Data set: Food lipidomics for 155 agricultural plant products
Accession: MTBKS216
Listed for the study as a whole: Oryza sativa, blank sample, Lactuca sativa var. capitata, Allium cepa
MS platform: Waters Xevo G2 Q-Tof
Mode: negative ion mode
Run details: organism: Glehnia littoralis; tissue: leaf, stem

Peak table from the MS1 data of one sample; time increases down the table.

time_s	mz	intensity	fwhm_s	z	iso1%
191	383.351	8.3e2	2	-	-
191	261.890	3.2e2	2	-	-
191	760.473	2.8e2	3	-	-
191	144.881	5.5e2	3	-	-
192	860.571	6.2e2	2	-	-
192	299.202	2.8e2	3	-	-
192	142.041	2.3e2	3	-	-
192	227.798	2.1e2	2	-	-
192	221.846	6.6e2	5	-	-
192	937.414	3.1e2	3	-	-
193	922.608	5.0e2	3	1	78
193	142.881	3.4e2	5	-	-
193	895.452	2.3e2	3	-	-
193	922.595	4.4e2	4	1	88
193	153.868	2.6e2	3	-	-
194	854.503	4.3e2	4	-	-
194	824.544	3.1e2	3	-	-
194	162.838	2.8e2	6	-	-
194	923.472	2.7e2	4	-	-
195	884.546	3.2e2	4	-	-
195	801.559	4.3e2	2	-	-
196	1021.531	6.4e2	2	-	-
196	299.203	3.3e2	6	-	-
196	637.417	2.2e2	4	-	-
197	299.199	4.0e2	4	-	-
197	111.004	3.6e2	2	-	-
197	255.828	6.1e2	5	-	-
197	817.552	2.8e2	8	-	-
198	636.415	4.1e2	5	-	-
198	107.025	2.8e2	6	-	-
199	612.397	8.4e2	2	-	-
199	696.475	2.9e2	4	-	-
200	123.056	2.7e2	9	-	-
200	455.409	7.1e2	3	-	-
200	1133.596	2.7e2	3	-	-
200	121.041	2.4e2	8	-	-
201	180.837	6.7e2	7	-	-
201	794.477	5.8e2	6	-	-
201	1143.634	4.6e2	5	1	102
201	199.804	4.4e2	7	-	-
201	191.018	4.2e2	11	-	-
201	159.973	2.3e2	6	-	-
202	195.817	8.0e2	7	-	-
202	767.459	6.6e2	3	-	-
202	322.721	2.4e2	6	-	-
202	257.820	1.8e2	3	-	-
203	739.463	2.4e2	4	-	-
203	817.495	7.6e2	4	-	-
203	820.518	4.0e2	5	-	-
203	299.195	3.8e2	6	-	-
205	886.582	5.3e2	5	1	36
205	320.709	3.7e2	8	-	-
205	727.453	2.3e2	7	-	-
206	635.458	6.3e2	5	-	-
206	624.440	4.6e2	5	-	-
206	695.475	2.4e2	31	-	-
206	957.566	5.7e2	4	-	-
206	916.461	2.0e2	7	-	-
207	111.008	6.9e2	3	-	-
207	806.478	5.3e2	7	-	-
207	134.037	3.7e2	6	-	-
207	800.556	6.3e2	8	-	-
207	979.567	4.2e2	9	-	-
207	997.555	3.9e2	11	-	-
207	107.027	3.1e2	6	-	-
208	322.714	3.4e2	6	-	-
215	862.584	4.0e2	11	-	-
215	996.582	3.0e2	12	-	-
217	299.199	7.4e2	7	-	-
217	134.895	5.7e2	9	-	-
218	693.455	3.0e2	9	-	-
220	908.398	7.6e2	6	-	-
220	409.373	6.3e2	7	-	-
220	159.976	3.4e2	31	-	-
220	696.471	2.3e2	6	-	-
222	1478.044	7.8e2	11	-	-
222	821.524	7.5e2	5	-	-
224	889.380	2.6e2	13	-	-
224	838.405	2.5e2	17	-	-
226	799.531	6.1e2	11	-	-
226	320.718	3.3e2	33	-	-
228	191.021	4.1e2	14	-	-
228	1588.009	4.0e2	10	-	-
232	684.462	8.3e2	10	-	-
232	797.610	2.1e2	18	-	-
234	997.611	7.5e2	12	-	-
234	786.513	6.1e2	6	-	-
234	742.512	2.2e2	16	-	-
238	808.544	8.3e2	10	-	-
238	1469.017	5.6e2	14	-	-
238	1468.014	3.8e2	15	-	-
240	1494.053	6.4e2	10	-	-
240	846.566	5.4e2	12	-	-
240	803.548	4.2e2	10	-	-
240	1495.038	4.2e2	10	-	-
240	844.555	2.8e2	15	-	-
242	688.479	5.5e2	14	-	-
242	299.197	3.3e2	12	-	-
244	1001.621	3.7e2	24	-	-
245	733.509	5.9e2	15	-	-
245	673.480	3.8e2	5	-	-
245	191.020	3.3e2	13	-	-
247	100.934	7.2e2	9	-	-
247	787.524	4.5e2	13	-	-
247	774.542	3.1e2	11	-	-
249	1584.109	5.6e2	7	-	-
249	1556.114	5.2e2	4	-	-
249	142.882	2.8e2	21	-	-
249	693.460	2.5e2	8	-	-
250	918.643	7.6e2	6	-	-
250	182.835	3.5e2	8	-	-
251	817.584	7.4e2	8	-	-
251	397.371	5.0e2	11	-	-
252	815.431	3.0e2	8	-	-
253	815.537	8.1e2	8	-	-
253	777.547	5.3e2	6	-	-
253	1496.087	4.4e2	7	-	-
254	863.547	4.6e2	7	-	-
254	728.510	3.9e2	7	-	-
256	1498.095	8.1e2	7	-	-
256	144.881	5.0e2	10	-	-
256	1456.026	2.6e2	6	-	-
257	1586.132	5.7e2	17	-	-
257	121.043	3.0e2	8	-	-
258	841.583	4.1e2	11	-	-
258	1587.160	4.0e2	11	1	62
258	133.015	3.8e2	9	-	-
258	1261.722	2.3e2	7	-	-
258	943.555	2.0e2	12	-	-
259	794.537	7.2e2	9	-	-
259	968.521	6.4e2	6	-	-
259	835.569	4.8e2	5	-	-
259	918.643	3.7e2	8	-	-
259	320.716	1.9e2	10	-	-
260	812.563	8.2e2	8	-	-
260	686.479	3.6e2	8	-	-
260	1577.114	2.1e2	6	-	-
261	845.554	6.5e2	11	-	-
261	1524.090	4.6e2	6	-	-
261	530.454	4.1e2	8	-	-
263	696.470	7.9e2	7	-	-
263	913.534	7.0e2	7	-	-
263	466.429	4.7e2	11	-	-
263	142.879	3.1e2	5	-	-
265	669.445	2.1e2	20	-	-
266	991.636	6.9e2	5	-	-
266	782.609	6.5e2	12	-	-
268	197.808	8.4e2	7	-	-
268	798.613	4.3e2	10	-	-
268	833.559	3.3e2	11	-	-
269	1005.542	4.6e2	7	-	-
269	673.479	4.2e2	9	-	-
269	106.042	1.9e2	21	-	-
270	1013.518	5.5e2	11	-	-
272	698.485	1.8e2	12	-	-
273	796.590	5.7e2	10	-	-
275	796.556	5.0e2	12	-	-
275	685.482	3.5e2	10	-	-
275	130.038	2.2e2	11	-	-
275	1502.092	5.5e2	6	-	-
275	779.599	5.5e2	6	-	-
275	121.038	3.0e2	10	-	-
276	914.639	5.1e2	5	-	-
276	528.443	4.3e2	4	-	-
276	142.882	3.1e2	9	-	-
276	1016.664	3.1e2	5	-	-
276	1487.092	2.8e2	6	-	-
276	878.545	2.6e2	7	-	-
277	501.395	5.7e2	6	-	-
277	813.583	5.3e2	5	-	-
277	955.614	2.8e2	4	-	-
277	717.538	2.0e2	4	-	-
278	846.613	4.3e2	5	-	-
278	815.554	3.4e2	7	-	-
278	899.577	3.0e2	7	-	-
278	967.642	2.9e2	5	-	-
279	918.577	4.2e2	6	-	-
279	795.588	3.3e2	9	-	-
279	669.453	2.6e2	15	-	-
279	798.591	2.0e2	5	-	-
279	847.588	7.8e2	13	1	73
279	1500.109	7.2e2	5	-	-
279	843.488	5.5e2	3	-	-
279	731.542	2.0e2	7	-	-
280	856.612	5.9e2	7	-	-
280	714.504	4.5e2	7	-	-
280	793.538	4.4e2	7	-	-
280	957.618	2.5e2	6	-	-
282	771.578	6.8e2	6	-	-
282	571.500	5.9e2	2	-	-
282	840.580	4.7e2	5	-	-
282	822.560	4.1e2	9	-	-
282	845.607	3.6e2	7	-	-
282	575.433	7.3e2	5	-	-
282	924.645	2.9e2	5	-	-
282	991.652	2.4e2	4	-	-
283	576.432	5.1e2	5	-	-
283	673.467	3.7e2	2	-	-
283	858.602	3.4e2	4	-	-
283	882.549	3.0e2	5	-	-
283	1021.537	2.9e2	4	-	-
283	698.474	1.9e2	6	-	-
283	989.535	1.8e2	4	-	-
284	942.481	7.3e2	4	-	-
284	180.843	7.2e2	4	-	-
284	766.622	6.2e2	5	-	-
284	780.603	5.6e2	6	-	-
284	1065.482	8.4e2	5	-	-
284	965.527	4.9e2	5	1	74
284	1019.514	3.4e2	6	1	61
284	716.542	2.8e2	4	-	-
284	971.536	2.2e2	6	-	-
285	697.481	6.4e2	7	-	-
285	197.809	6.3e2	6	-	-
285	1066.504	4.9e2	5	-	-
285	857.607	3.9e2	4	-	-
285	797.593	2.2e2	6	-	-
286	943.496	5.6e2	6	-	-
286	824.556	3.3e2	4	-	-
286	807.595	2.8e2	8	-	-
286	774.603	2.2e2	5	-	-
286	960.669	5.0e2	5	-	-
286	956.527	4.6e2	4	-	-
286	779.603	4.1e2	5	-	-
287	844.603	8.4e2	2	-	-
287	827.564	6.7e2	4	-	-
287	825.600	6.0e2	2	-	-
287	960.686	5.8e2	4	-	-
287	693.456	3.0e2	4	-	-
287	935.578	2.1e2	3	-	-
287	994.531	2.1e2	5	-	-
287	833.614	6.1e2	5	-	-
287	944.567	3.7e2	2	-	-
287	502.394	1.8e2	4	-	-
288	842.603	4.8e2	3	-	-
288	681.535	3.9e2	1	-	-
288	902.662	3.7e2	4	-	-
288	854.601	5.9e2	4	-	-
288	604.497	5.1e2	2	-	-
288	932.565	3.0e2	2	-	-
288	812.628	2.4e2	2	-	-
288	825.612	5.8e2	2	-	-
288	796.595	5.4e2	4	1	75
288	101.934	4.2e2	3	-	-
288	795.603	3.2e2	3	-	-
288	913.626	2.9e2	2	1	61
288	694.443	2.0e2	2	-	-
288	670.444	2.3e2	3	-	-
288	500.453	2.1e2	3	-	-
289	322.717	4.7e2	3	-	-
289	977.615	3.5e2	2	-	-
289	111.007	2.8e2	2	-	-
289	485.284	1.8e2	9	-	-
289	847.597	6.8e2	3	-	-
289	903.658	3.2e2	2	-	-
289	191.019	3.1e2	2	-	-
289	930.653	3.1e2	2	-	-
289	884.601	2.1e2	2	-	-
289	879.650	5.4e2	2	-	-
289	900.667	4.2e2	4	-	-
289	933.581	3.3e2	3	-	-
289	874.672	3.0e2	3	-	-
290	975.622	6.5e2	4	-	-
290	495.454	4.9e2	2	-	-
290	817.569	7.9e2	3	-	-
290	741.550	7.4e2	5	1	49
290	661.508	7.3e2	3	1	50
290	835.580	3.0e2	2	-	-
290	808.575	2.5e2	2	-	-
291	782.615	6.7e2	4	-	-
291	142.882	4.7e2	5	-	-
291	743.559	3.8e2	2	-	-
291	121.042	3.7e2	3	-	-
291	856.608	7.4e2	2	-	-
291	820.567	6.1e2	3	-	-
291	516.412	3.5e2	2	-	-
291	960.525	3.1e2	2	-	-
291	919.559	2.0e2	2	-	-
291	670.463	2.0e2	2	-	-
291	847.583	4.6e2	4	-	-
291	367.363	4.1e2	1	-	-
291	558.494	3.6e2	2	-	-
291	856.530	2.0e2	2	-	-
291	1018.701	8.0e2	2	-	-
291	673.490	5.8e2	2	-	-
291	914.646	3.7e2	3	-	-
291	552.401	2.8e2	2	-	-
292	806.593	5.9e2	5	-	-
292	699.501	5.4e2	2	-	-
292	779.600	5.2e2	3	-	-
292	651.470	4.6e2	4	-	-
292	134.893	4.3e2	1	-	-
292	494.457	3.9e2	1	-	-
292	123.054	3.0e2	2	-	-
292	930.679	1.8e2	2	-	-
292	815.570	5.6e2	3	-	-
292	199.804	4.0e2	2	-	-
292	1007.659	3.3e2	2	-	-
292	916.530	2.0e2	2	-	-
292	558.481	6.4e2	2	-	-
292	795.580	2.4e2	1	-	-
293	696.473	7.5e2	24	-	-
293	929.672	3.8e2	2	-	-
293	794.532	3.7e2	2	-	-
293	693.442	3.2e2	3	-	-
293	191.019	3.0e2	7	-	-
293	825.605	8.2e2	4	-	-
293	1017.675	5.6e2	1	-	-
293	974.630	3.5e2	2	-	-
293	640.469	3.3e2	2	-	-
293	920.650	2.6e2	1	-	-
293	877.621	6.9e2	1	-	-
293	782.603	5.4e2	2	-	-
293	195.810	5.4e2	4	-	-
293	882.539	4.7e2	1	-	-
293	953.500	3.2e2	2	-	-
293	674.483	2.0e2	2	-	-
294	815.589	8.0e2	2	-	-
294	816.579	7.2e2	4	-	-
294	820.558	5.4e2	4	-	-
294	661.506	4.6e2	3	-	-
294	299.199	4.2e2	4	-	-
294	935.542	3.5e2	2	-	-
294	807.572	2.2e2	3	-	-
294	107.026	1.9e2	2	-	-
294	928.668	4.6e2	4	-	-
294	652.485	2.2e2	2	-	-
294	450.350	4.2e2	6	-	-
294	944.569	2.9e2	2	-	-
294	517.431	2.3e2	3	-	-
294	834.585	7.0e2	2	-	-
294	199.805	5.6e2	2	-	-
294	715.498	4.8e2	1	-	-
294	1048.695	4.2e2	1	-	-
294	162.843	2.9e2	1	-	-
294	221.839	2.5e2	3	-	-
294	145.053	1.9e2	2	-	-
295	952.501	6.0e2	2	-	-
295	467.407	5.3e2	3	-	-
295	574.449	6.5e2	4	-	-
295	779.599	6.3e2	3	-	-
295	833.597	6.1e2	3	-	-
295	765.618	4.5e2	3	-	-
295	299.203	5.9e2	8	-	-
295	936.492	3.1e2	3	-	-
295	814.562	4.8e2	2	-	-
295	854.584	3.8e2	3	-	-
295	111.010	2.1e2	3	-	-
296	834.615	7.4e2	6	-	-
296	744.557	6.7e2	3	-	-
296	835.630	5.0e2	4	-	-
296	973.662	4.8e2	7	-	-
296	827.546	3.5e2	3	-	-
296	781.624	7.4e2	5	1	39
296	465.426	4.7e2	2	-	-
296	1034.673	3.5e2	1	-	-
296	849.599	2.3e2	1	-	-
296	697.484	8.7e2	8	-	-
296	912.669	6.0e2	3	-	-
296	937.517	3.9e2	3	-	-
296	795.584	3.4e2	7	-	-
296	144.926	3.1e2	3	-	-
296	714.509	2.7e2	4	-	-
296	792.531	2.4e2	2	-	-
296	897.616	2.2e2	3	-	-
296	845.599	8.1e2	2	-	-
296	822.584	6.7e2	2	-	-
296	847.582	4.4e2	2	-	-
296	1024.686	4.2e2	7	-	-
296	320.720	2.4e2	6	-	-
297	608.415	5.5e2	4	-	-
297	1017.697	5.2e2	4	-	-
297	864.571	3.4e2	3	-	-
297	1018.687	3.0e2	3	-	-
297	199.811	2.7e2	6	-	-
297	775.622	1.9e2	3	-	-
298	672.469	8.2e2	8	-	-
298	1023.696	4.9e2	5	-	-
298	997.514	4.4e2	6	-	-
299	847.607	1.9e2	9	-	-
301	940.550	5.1e2	6	-	-
301	822.578	4.1e2	4	-	-
301	130.043	2.5e2	5	-	-
302	987.500	2.8e2	9	-	-
303	696.470	6.0e2	6	-	-
303	892.664	5.6e2	4	-	-
303	867.623	4.6e2	7	-	-
303	805.566	4.0e2	8	-	-
303	661.397	4.8e2	4	-	-
303	453.430	2.8e2	4	-	-
303	589.423	2.2e2	7	-	-
303	698.482	2.1e2	7	-	-
304	827.563	5.7e2	9	-	-
304	647.282	4.8e2	6	-	-
304	779.602	4.0e2	3	-	-
304	574.431	3.6e2	8	-	-
304	1347.008	3.3e2	6	-	-
305	144.922	4.9e2	6	-	-
305	573.432	4.1e2	7	-	-
305	826.619	2.3e2	8	-	-
